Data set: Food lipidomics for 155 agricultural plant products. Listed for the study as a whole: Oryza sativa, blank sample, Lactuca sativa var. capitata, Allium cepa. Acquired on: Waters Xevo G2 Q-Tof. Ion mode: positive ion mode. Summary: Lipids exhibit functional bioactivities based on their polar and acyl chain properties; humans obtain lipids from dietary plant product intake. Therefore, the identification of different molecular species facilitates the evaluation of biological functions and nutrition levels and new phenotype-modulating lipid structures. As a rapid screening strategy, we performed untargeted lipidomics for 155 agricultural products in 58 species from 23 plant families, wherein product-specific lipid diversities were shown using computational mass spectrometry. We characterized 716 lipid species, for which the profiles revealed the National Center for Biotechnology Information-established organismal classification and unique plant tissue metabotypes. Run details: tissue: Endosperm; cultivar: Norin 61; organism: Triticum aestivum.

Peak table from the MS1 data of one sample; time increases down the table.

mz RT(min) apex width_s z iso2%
826.6454 5.01 1.6e3 9 - -
708.5764 5.01 1.0e3 12 - -
217.1121 5.01 6.1e2 8 - -
706.5730 5.04 1.6e3 9 - -
705.5679 5.04 1.2e3 9 - -
722.5799 5.04 1.0e3 11 - -
726.4060 5.04 8.9e2 7 - -
257.1402 5.04 7.0e2 19 - -
624.5270 5.08 7.5e2 12 - -
433.3252 5.08 7.1e2 7 - -
697.4459 5.08 6.6e2 6 - -
274.1670 5.08 5.9e2 55 - -
241.1474 5.11 8.8e2 15 - -
103.1098 5.11 5.8e2 28 - -
399.3428 5.12 9.8e2 19 - -
205.0899 5.12 9.5e2 10 - -
788.6062 5.12 6.4e2 7 - -
309.2279 5.12 6.2e2 7 - -
195.1260 5.12 5.8e2 11 - -
183.0989 5.14 1.2e3 21 - -
237.1116 5.14 8.7e2 5 - -
269.1415 5.14 7.8e2 5 - -
428.3802 5.14 6.8e2 13 - -
229.2008 5.14 6.0e2 9 - -
623.5417 5.15 9.6e2 9 - -
141.0902 5.15 8.8e2 46 - -
171.1036 5.15 8.5e2 33 - -
246.1702 5.15 6.1e2 27 - -
846.6407 5.15 1.8e3 3 1 -
267.1657 5.15 1.0e3 3 - -
153.0905 5.15 7.7e2 2 - -
449.3343 5.15 7.1e2 26 - -
260.1569 5.15 5.9e2 6 - -
195.1027 5.16 8.9e2 2 - -
260.1491 5.16 8.8e2 4 - -
205.0849 5.16 8.6e2 27 - -
563.5049 5.16 7.9e2 4 - -
209.1164 5.16 7.6e2 18 - -
167.1095 5.16 6.0e2 15 - -
155.1070 5.17 9.8e2 58 - -
211.0968 5.17 6.5e2 29 - -
195.1372 5.17 6.0e2 14 - -
586.5289 5.17 5.9e2 2 - -
213.1113 5.18 9.4e2 17 - -
167.1073 5.18 9.4e2 2 - -
760.5779 5.18 7.0e2 4 - -
193.1424 5.19 8.4e2 12 - -
207.1603 5.19 6.8e2 11 - -
384.3506 5.19 6.8e2 5 - -
420.3238 5.20 1.0e3 5 - -
245.1404 5.20 8.0e2 7 - -
786.5932 5.20 7.8e2 9 - -
125.0657 5.20 7.6e2 3 - -
187.0964 5.21 7.5e2 6 - -
371.3155 5.23 9.7e2 25 - -
727.6372 5.23 7.2e2 11 - -
155.0726 5.23 6.9e2 10 - -
667.5668 5.23 6.1e2 8 - -
397.3800 5.27 1.5e3 13 - -
177.0549 5.27 1.3e3 18 - -
666.5728 5.27 1.1e3 14 - -
611.4318 5.27 9.4e2 10 - -
1193.9188 5.27 7.4e2 11 - -
211.1349 5.30 1.3e3 21 - -
251.1842 5.30 1.1e3 15 - -
625.5401 5.33 1.3e3 9 - -
239.1280 5.33 9.5e2 14 - -
129.1019 5.36 1.2e3 15 - -
758.5541 5.36 1.0e3 15 - -
599.5313 5.36 9.6e2 12 - -
269.2485 5.36 8.6e2 12 - -
385.3793 5.36 6.9e2 14 - -
399.3469 5.39 1.0e3 17 - -
157.0862 5.39 8.8e2 31 - -
244.1571 5.39 8.2e2 20 - -
267.1556 5.39 7.5e2 16 - -
260.1480 5.39 7.4e2 8 - -
195.1277 5.43 9.4e2 17 - -
707.5762 5.43 7.3e2 7 - -
193.1198 5.45 7.1e2 25 - -
213.1147 5.45 7.0e2 16 - -
229.1101 5.45 6.3e2 7 - -
251.1924 5.47 1.2e3 12 - -
902.7396 5.47 8.7e2 11 - -
153.0922 5.47 7.1e2 14 - -
663.5623 5.48 9.3e2 7 - -
858.6353 5.48 5.9e2 6 - -
309.2212 5.48 5.9e2 6 - -
629.5060 5.49 1.1e3 6 1 -
627.5627 5.49 8.9e2 3 - -
789.6170 5.49 7.7e2 6 - -
185.1190 5.50 1.0e3 8 - -
789.6318 5.50 1.0e3 6 1 -
371.3119 5.50 8.3e2 15 - -
1159.9824 5.50 8.0e2 7 1 -
139.0493 5.50 7.8e2 8 - -
255.1583 5.51 7.2e2 10 - -
253.1443 5.51 6.0e2 12 - -
123.0816 5.53 1.0e3 36 - -
187.1315 5.54 6.8e2 12 - -
